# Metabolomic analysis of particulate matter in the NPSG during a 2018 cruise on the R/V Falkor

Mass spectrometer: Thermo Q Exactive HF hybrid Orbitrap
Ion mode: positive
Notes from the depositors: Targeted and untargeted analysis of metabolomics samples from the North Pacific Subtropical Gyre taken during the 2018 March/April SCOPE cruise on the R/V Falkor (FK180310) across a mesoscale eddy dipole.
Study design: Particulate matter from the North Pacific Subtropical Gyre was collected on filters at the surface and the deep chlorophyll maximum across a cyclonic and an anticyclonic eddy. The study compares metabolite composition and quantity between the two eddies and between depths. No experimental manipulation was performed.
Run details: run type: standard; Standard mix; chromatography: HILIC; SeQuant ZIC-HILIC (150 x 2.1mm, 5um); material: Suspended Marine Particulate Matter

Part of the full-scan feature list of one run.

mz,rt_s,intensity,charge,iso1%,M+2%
178.023,1099,2.8e4,-,-,-
146.081,1099,2.7e4,-,-,-
131.081,1099,2.6e4,-,-,-
207.018,1099,3.2e4,-,-,-
354.978,1100,2.6e4,-,-,-
108.081,1101,3.6e4,-,-,-
348.202,1101,3.6e4,-,-,-
183.036,1101,3.0e4,-,-,-
258.134,1101,2.5e4,-,-,-
239.164,1102,2.5e4,-,-,-
72.045,1103,3.7e4,-,-,-
523.896,1104,3.5e4,-,-,-
132.066,1104,3.0e4,-,-,-
186.185,1104,2.7e4,-,-,-
202.108,1104,2.3e4,-,-,-
202.180,1105,2.7e4,-,-,-
123.092,1106,3.6e4,-,-,-
542.940,1106,3.6e4,-,-,-
156.991,1106,3.0e4,-,-,-
140.067,1107,2.5e4,-,-,-
122.689,1108,3.5e4,-,-,-
123.394,1108,3.5e4,-,-,-
647.883,1109,4.0e4,-,-,-
124.025,1109,3.3e4,-,-,-
283.154,1110,4.0e4,-,-,-
396.037,1110,2.9e4,-,-,-
178.123,1110,2.6e4,-,-,-
328.978,1110,4.1e4,-,-,-
500.949,1110,3.5e4,-,-,-
415.982,1110,3.3e4,-,-,-
85.065,1110,3.2e4,-,-,-
179.143,1110,3.0e4,-,-,-
83.086,1110,2.8e4,-,-,-
225.148,1110,2.5e4,-,-,-
278.212,1110,2.4e4,-,-,-
295.978,1111,2.4e4,-,-,-
273.133,1111,2.1e4,-,-,-
122.969,1113,5.2e4,-,-,-
107.050,1113,2.4e4,-,-,-
165.064,1114,5.7e4,-,-,-
